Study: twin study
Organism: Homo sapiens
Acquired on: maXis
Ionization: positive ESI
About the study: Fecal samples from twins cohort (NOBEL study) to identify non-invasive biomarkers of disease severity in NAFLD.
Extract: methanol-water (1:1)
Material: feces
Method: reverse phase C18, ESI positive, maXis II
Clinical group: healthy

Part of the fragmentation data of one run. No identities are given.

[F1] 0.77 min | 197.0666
# MAIN PEAKS [25-100%]
140.0432 197.0635
# OTHER PEAKS [0-25%]
79.0511 95.0633 110.0900 119.0642 120.0776 122.0871 126.0905 141.0484 150.1255 151.0382 158.0570 172.0310 182.0416

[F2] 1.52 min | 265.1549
# MAIN PEAKS [25-100%]
120.0787 265.1558
# OTHER PEAKS [0-25%]
95.0839 103.0556 104.0503 116.0677 121.0856 181.0888 184.1079 190.0779 204.0663 213.1244 215.0517 215.1413 219.0117 219.1500 220.1555 222.0645 247.1440 248.1262 263.1346 263.1577

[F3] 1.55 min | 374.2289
# MAIN PEAKS [25-100%]
86.0945 199.1813 227.1745 261.1418 374.2284
# OTHER PEAKS [0-25%]
148.0614 171.1847 185.0552 186.1313 200.1874 223.1448 228.1813 229.1550 243.1269 262.1479 278.0908 316.1104 318.0552 326.9899 328.1642 331.2168 355.1987

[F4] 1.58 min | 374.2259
# MAIN PEAKS [25-100%]
86.0945 199.1807 227.1778 261.1469
# OTHER PEAKS [0-25%]
83.0636 111.0419 143.1157 193.0940 196.0656 198.9768 201.8294 212.1408 228.0591 228.1770 228.1928 229.0661 253.1325 315.0991 341.2141 360.1279 370.1529 374.2210

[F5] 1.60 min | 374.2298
# MAIN PEAKS [25-100%]
86.0949 199.1791 200.1837 227.1761 261.1462
# OTHER PEAKS [0-25%]
89.0707 148.0628 156.0778 187.1142 203.0864 216.0719 227.1448 235.1409 258.1217 262.1427 286.1271 302.1063 343.1165 359.1724 362.6666 367.1804 372.2196

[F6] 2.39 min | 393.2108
# MAIN PEAKS [25-100%]
86.0947 116.0703 120.0772 211.1135 393.2081
# OTHER PEAKS [0-25%]
84.0800 101.0675 130.0649 157.0762 159.0888 162.0751 178.1010 186.1728 195.1078 200.1363 209.1268 213.1611 226.1221 239.0727 249.1640 347.1715 385.1484

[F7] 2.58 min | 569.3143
# MAIN PEAKS [25-100%]
569.3163
# OTHER PEAKS [0-25%]
86.0942 100.0753 111.0444 112.1103 115.0843 120.0789 128.1161 129.1018 144.0781 185.0863 197.1092 200.0886 201.1225 212.0871 297.1028 374.2061 394.1338 490.2787 508.1240 549.2705 567.2791

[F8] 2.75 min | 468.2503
# MAIN PEAKS [25-100%]
211.1230 269.1286 285.1567 344.1730 466.2907 468.2498
# OTHER PEAKS [0-25%]
110.0695 181.1019 195.1049 197.1048 209.1164 210.1127 212.1293 224.1290 225.1353 270.1324 271.1457 283.1422 286.1666 343.1620 345.1729 420.2921

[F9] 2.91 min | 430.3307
# MAIN PEAKS [25-100%]
430.3331
# OTHER PEAKS [0-25%]
82.0635 86.0938 93.0639 117.0690 128.0682 129.0696 137.0945 139.0371 161.1329 171.1070 182.0741 213.1245 230.1120 255.1481 273.2215 286.1320 319.1095 342.1403 384.2108 419.1438 428.3156

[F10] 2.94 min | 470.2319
# MAIN PEAKS [25-100%]
345.1455 346.1472
# OTHER PEAKS [0-25%]
126.0918 142.0816 164.0726 166.0895 180.1079 185.0673 199.0894 199.1260 207.1153 224.1147 265.0962 266.1133 285.1263 299.1396 317.1475 329.1520 345.1912 347.1104 347.1576 468.2411

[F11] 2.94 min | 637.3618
# MAIN PEAKS [25-100%]
299.1393 358.1541 387.1954 464.2218 466.2408 467.2326 513.2798 589.2980 591.3176 592.3353 593.3462
# OTHER PEAKS [0-25%]
197.1030 199.1811 211.1165 271.1448 295.1466 300.1473 301.1543 334.1891 343.1584 344.1709 359.1625

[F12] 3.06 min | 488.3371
# MAIN PEAKS [25-100%]
428.3155 488.3379
# OTHER PEAKS [0-25%]
121.0640 145.1009 147.1147 157.1020 159.1155 161.1320 173.1313 253.1954 271.2039 381.2785 382.2817 410.3049 411.3117 412.3165 429.3189 430.3269 470.3272 471.3302 472.3413

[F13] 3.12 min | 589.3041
# MAIN PEAKS [25-100%]
211.1223 299.1380 333.1832 346.1901 347.1976 348.2107 383.2948 406.2122 430.3349 464.2166 465.2243 466.2319 589.3064
# OTHER PEAKS [0-25%]
289.1208 297.1237 301.1463 318.1623 331.1647 392.1939 407.2196 412.3366 413.3244

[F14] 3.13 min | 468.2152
# MAIN PEAKS [25-100%]
468.2141
# OTHER PEAKS [0-25%]
81.0712 86.0952 199.0855 208.1068 212.0940 254.1011 271.1128 273.1209 284.1165 287.1160 292.1562 299.1243 299.1479 318.1331 318.1549 320.1428 332.1257 334.1452 393.1690 408.1928 409.2003

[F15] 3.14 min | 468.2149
# MAIN PEAKS [25-100%]
408.1871 468.2144
# OTHER PEAKS [0-25%]
150.0903 181.0948 183.0949 200.1036 203.1196 211.0788 213.1008 214.1104 229.1342 271.1090 273.0984 277.1515 283.1084 288.1490 332.1357 334.1544 343.1283 348.1724 363.1451 448.1732

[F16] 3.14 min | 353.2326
# MAIN PEAKS [25-100%]
351.2068 353.2308
# OTHER PEAKS [0-25%]
91.0528 121.0969 124.0738 126.0892 130.0489 151.0786 159.0822 162.1257 166.0885 169.1085 181.0813 195.1003 201.0927 227.1400 268.1980 279.0906 309.1283 321.0647 331.1310 351.2781

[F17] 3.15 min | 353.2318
# MAIN PEAKS [25-100%]
353.2334
# OTHER PEAKS [0-25%]
79.0536 85.0304 101.0573 128.0931 150.0993 173.1335 179.0690 181.1021 197.0322 206.1314 223.1222 233.1380 235.1790 245.1126 269.1234 274.1252 276.9867 296.6987 310.1174 341.0838 351.2091

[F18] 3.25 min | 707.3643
# MAIN PEAKS [25-100%]
290.1038 323.1378 324.1472 345.1768 456.1910 580.2693 705.3517 707.3627
# OTHER PEAKS [0-25%]
81.0304 225.1339 283.1443 291.1147 294.1370 309.1229 321.1606 344.1678 366.1546 382.1323 384.1633 412.1582 449.2310 689.3517

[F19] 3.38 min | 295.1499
# MAIN PEAKS [25-100%]
295.1481
# OTHER PEAKS [0-25%]
91.0529 97.0663 97.0996 119.0798 128.1451 149.1348 161.0973 168.1002 173.0117 175.1522 191.0859 198.0906 203.0293 220.0987 229.0385 235.1332 268.1563 277.2232 279.1835 283.0894 293.1493

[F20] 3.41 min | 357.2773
# MAIN PEAKS [25-100%]
357.2802
# OTHER PEAKS [0-25%]
80.0464 93.0680 95.0846 97.1078 109.1004 131.0853 145.0996 147.1162 149.1278 195.1295 201.1542 221.1521 233.1541 235.1656 247.1678 257.2175 261.1862 285.1861 319.2281 339.2800 355.2617

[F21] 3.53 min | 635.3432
# MAIN PEAKS [25-100%]
299.1443 346.1882 464.2274 589.2980
# OTHER PEAKS [0-25%]
186.1355 209.1086 215.0569 256.1146 267.1155 273.1605 301.1587 332.1733 333.1867 347.1891 348.2084 392.1890 406.2152 421.2470 465.2151 466.2236 572.2943 590.3110

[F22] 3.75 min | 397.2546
# MAIN PEAKS [25-100%]
397.2554
# OTHER PEAKS [0-25%]
75.0415 85.0299 99.0451 121.0995 125.0513 125.0646 155.0662 161.1301 183.0975 194.0838 248.0515 305.2361 325.1593 341.2194 350.2535 393.7229

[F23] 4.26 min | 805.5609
# MAIN PEAKS [25-100%]
413.2651
# OTHER PEAKS [0-25%]
357.2812 410.2588 414.2714 415.2795 416.2869 447.2461

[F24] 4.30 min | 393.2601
# MAIN PEAKS [25-100%]
393.2604
# OTHER PEAKS [0-25%]
75.0403 99.0407 127.0725 128.0632 144.1000 155.0679 173.0782 205.1083 217.0820 278.2209 285.1082 305.2861 311.1287 314.1979 315.1986 335.0549 370.0603 385.2516 390.2355 391.2485 391.2782

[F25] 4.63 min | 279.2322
# MAIN PEAKS [25-100%]
95.0845 279.2338
# OTHER PEAKS [0-25%]
81.0693 82.0739 83.0853 93.0694 96.0847 107.0855 109.1002 121.1004 123.1169 137.1319 151.1465 173.1311 187.1478 195.1407 205.1647 209.1535 223.1757 237.1833 243.2083 261.2255

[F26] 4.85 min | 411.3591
# MAIN PEAKS [25-100%]
84.0791 411.3607
# OTHER PEAKS [0-25%]
96.0901 99.0438 118.0829 119.0810 121.0767 129.1008 130.0871 147.1124 154.9307 155.0304 155.0721 173.0693 327.1548 339.1502 347.3505 348.3219 365.1720 401.7673 409.2647 409.3458

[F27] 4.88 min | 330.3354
# MAIN PEAKS [25-100%]
330.3337
# OTHER PEAKS [0-25%]
88.0745 152.0255 155.0517 171.0926 192.1042 200.2569 209.1025 211.1810 308.1013 310.3142 312.3424

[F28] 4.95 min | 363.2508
# MAIN PEAKS [25-100%]
361.2386 363.2513
# OTHER PEAKS [0-25%]
103.9712 105.0693 123.0353 147.0850 158.9932 170.1085 178.0759 204.0568 219.1809 261.1301 283.2416 333.0717

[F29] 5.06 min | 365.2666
# MAIN PEAKS [25-100%]
365.2658
# OTHER PEAKS [0-25%]
95.0850 106.0472 109.0195 126.0225 129.0217 171.0519 174.9816 256.0843 267.2921 274.9566 296.0428 298.1950 362.8199 363.0384 363.2516 363.3094

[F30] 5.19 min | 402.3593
# MAIN PEAKS [25-100%]
283.2639 402.3587
# OTHER PEAKS [0-25%]
284.2681

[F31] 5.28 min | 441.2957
# MAIN PEAKS [25-100%]
441.2984
# OTHER PEAKS [0-25%]
81.0686 99.0442 116.0687 121.0628 130.0935 136.1208 167.0697 177.1569 182.0756 184.0304 263.9700 273.1002 284.2987 320.9521 336.3295 356.2725 361.1635 371.2054 388.6684 402.3406 439.2987

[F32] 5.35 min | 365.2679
# MAIN PEAKS [25-100%]
365.2686
# OTHER PEAKS [0-25%]
80.0488 145.1012 149.1160 158.9956 165.1298 185.0894 207.1389 231.0895 261.8982 321.3074 339.2199 363.2491 363.3062

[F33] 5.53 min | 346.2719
# MAIN PEAKS [25-100%]
346.2723
# OTHER PEAKS [0-25%]
105.0692 109.1000 111.0818 131.0825 133.1163 136.0566 165.1247 179.1402 189.1598 223.1759 246.2227 247.1704 268.2932 284.3138 287.2402 308.2883 309.3262 326.2989 327.3082 335.1913

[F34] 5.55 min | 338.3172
# MAIN PEAKS [25-100%]
338.3173
# OTHER PEAKS [0-25%]
254.2879 268.3000 269.3016 310.3188 336.3016

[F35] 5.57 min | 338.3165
# MAIN PEAKS [25-100%]
268.3006 336.3011 338.3171
# OTHER PEAKS [0-25%]
124.0479 126.0668 139.0722 216.9675 252.2624 266.2854 269.3024 270.3029 296.3021

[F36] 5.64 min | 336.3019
# MAIN PEAKS [25-100%]
336.3013
# OTHER PEAKS [0-25%]
96.0903 126.0650 139.0711 263.2345 266.2754 268.2986 308.3024 334.3130

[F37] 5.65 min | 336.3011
# MAIN PEAKS [25-100%]
336.3008
# OTHER PEAKS [0-25%]
97.0983 107.0800 110.0644 120.0826 124.0830 126.0621 139.0591 139.0745 147.0329 153.1227 168.9783 192.1171 202.1072 266.2855 267.2884 268.3029 270.8507 308.3156 310.1573 318.2831 330.1913

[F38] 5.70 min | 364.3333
# MAIN PEAKS [25-100%]
294.3158 295.3180 364.3319
# OTHER PEAKS [0-25%]
95.0733 142.1582 151.0756 154.1363 176.0901 178.1671 213.0704 213.1669 278.0136 280.2998 317.2216 318.2076 322.2397 334.3264 362.3149

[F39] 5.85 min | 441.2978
# MAIN PEAKS [25-100%]
441.2985
# OTHER PEAKS [0-25%]
131.0812 131.9440 136.0531 140.0692 153.0192 158.0148 175.9593 201.1627 205.1570 246.0182 297.1233 357.2943 362.3218 381.2238 389.1358 421.2912 439.3699

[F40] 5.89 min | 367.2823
# MAIN PEAKS [25-100%]
367.2831
# OTHER PEAKS [0-25%]
95.0839 118.0727 186.9958 206.1233 209.1209 223.0303 251.0451 304.8271 365.3154

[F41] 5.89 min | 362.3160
# MAIN PEAKS [25-100%]
139.0727 362.3166
# OTHER PEAKS [0-25%]
114.0614 121.0762 124.0494 124.0928 138.0521 152.0796 157.1054 199.1313 262.1487 269.8931 292.3162 294.3185 295.3202 319.3040 321.2940 333.7879 334.3323 347.2533

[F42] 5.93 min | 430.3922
# MAIN PEAKS [25-100%]
311.2961 430.3910
# OTHER PEAKS [0-25%]
95.0848 312.2986

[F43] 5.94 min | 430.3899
# MAIN PEAKS [25-100%]
311.2964 430.3901
# OTHER PEAKS [0-25%]
312.3000 313.2996 428.3768

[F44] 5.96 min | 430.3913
# MAIN PEAKS [25-100%]
311.2961 430.3910
# OTHER PEAKS [0-25%]
85.0270 312.2987 369.3057 428.3773

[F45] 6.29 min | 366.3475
# MAIN PEAKS [25-100%]
296.3333 366.3499
# OTHER PEAKS [0-25%]
81.0734 94.0635 97.0997 125.1304 140.0666 167.1375 171.9886 177.1137 208.1426 239.2389 297.3366 323.1632 326.3532 336.3376 364.3296

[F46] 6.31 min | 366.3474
# MAIN PEAKS [25-100%]
364.3336 366.3481
# OTHER PEAKS [0-25%]
95.0814 121.0943 124.0500 126.0641 132.8860 138.0658 283.3319 294.9861 295.3140 296.3311 297.3376 298.3385 304.9643 307.1567 321.8504 336.3317 346.3288

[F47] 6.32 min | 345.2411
# MAIN PEAKS [25-100%]
345.2401
# OTHER PEAKS [0-25%]
75.0429 85.0638 97.0938 111.1203 125.1220 204.1119 211.0335 241.8920 343.2288

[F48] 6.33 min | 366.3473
# MAIN PEAKS [25-100%]
296.3304 364.3337 366.3478
# OTHER PEAKS [0-25%]
95.0821 96.0535 107.0864 109.0984 121.1042 125.1303 139.0715 140.0846 177.1595 181.1135 279.2213 282.3111 291.2931 296.2834 297.3329 298.3316 319.3070 336.3375 364.2410

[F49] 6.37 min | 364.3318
# MAIN PEAKS [25-100%]
364.3338
# OTHER PEAKS [0-25%]
81.0658 83.0824 98.0689 109.1043 112.0884 124.0459 126.0643 127.0698 138.0630 139.0711 140.0731 141.0813 168.9831 195.1704 224.2325 294.3196 295.3204 296.3282 297.3438 336.3290 346.3107

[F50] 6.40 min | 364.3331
# MAIN PEAKS [25-100%]
364.3330
# OTHER PEAKS [0-25%]
81.0691 126.0639 139.0738 140.0788 163.1516 175.1455 236.1564 294.3129 296.3209 361.7761

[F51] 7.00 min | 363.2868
# MAIN PEAKS [25-100%]
363.2897
# OTHER PEAKS [0-25%]
80.9471 82.0193 97.0998 146.9933 223.0888 263.1958 274.1462 305.2332 339.2251 361.1909 361.2638

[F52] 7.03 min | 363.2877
# MAIN PEAKS [25-100%]
363.2878
# OTHER PEAKS [0-25%]
237.1161 277.1831 294.3037 339.2202 361.1856 361.2719

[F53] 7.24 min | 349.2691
# MAIN PEAKS [25-100%]
349.2701
# OTHER PEAKS [0-25%]
84.0815 216.0010 229.8943 301.2037 320.3319 347.1805 347.2417

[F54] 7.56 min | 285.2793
# MAIN PEAKS [25-100%]
285.2801
# OTHER PEAKS [0-25%]
79.0558 86.0679 89.0588 91.0518 99.0843 101.0610 103.0745 125.1303 149.1358 153.1252 157.1206 171.1273 173.1561 201.1768 215.9966 219.8998 233.2066 244.2369 258.1183 268.2661 279.9046

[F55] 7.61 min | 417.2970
# MAIN PEAKS [25-100%]
417.2974
# OTHER PEAKS [0-25%]
79.0528 82.0716 111.0464 152.0722 165.0686 171.0397 275.1095 329.2534 330.2091 367.2708 372.0768 377.1932 415.2746 415.2910

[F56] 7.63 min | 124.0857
# MAIN PEAKS [25-100%]
124.0861
# OTHER PEAKS [0-25%]
123.1023 123.6037 124.0350

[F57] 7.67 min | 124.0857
# MAIN PEAKS [25-100%]
124.0871
# OTHER PEAKS [0-25%]
115.9649

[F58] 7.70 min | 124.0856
# MAIN PEAKS [25-100%]
124.0844
# OTHER PEAKS [0-25%]
83.0595 102.9479

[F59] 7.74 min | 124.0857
# MAIN PEAKS [25-100%]
124.0857
# OTHER PEAKS [0-25%]
83.0594 96.0436 106.0127 107.0066 107.0605 112.9534

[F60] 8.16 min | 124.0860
# MAIN PEAKS [25-100%]
124.0855
# OTHER PEAKS [0-25%]
121.3410

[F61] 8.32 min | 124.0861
# MAIN PEAKS [25-100%]
124.0865
# OTHER PEAKS [0-25%]
123.0911 123.9622 124.0336

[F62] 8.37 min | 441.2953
# MAIN PEAKS [25-100%]
80.9472 105.0682 151.1094 159.9775 174.1316 177.1026 179.0647 190.9023 197.1384 219.0877 249.8697 251.1317 254.2002 267.1184 322.0882 342.0345 359.1558

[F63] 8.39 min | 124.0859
# MAIN PEAKS [25-100%]
124.0863
# OTHER PEAKS [0-25%]
83.0590
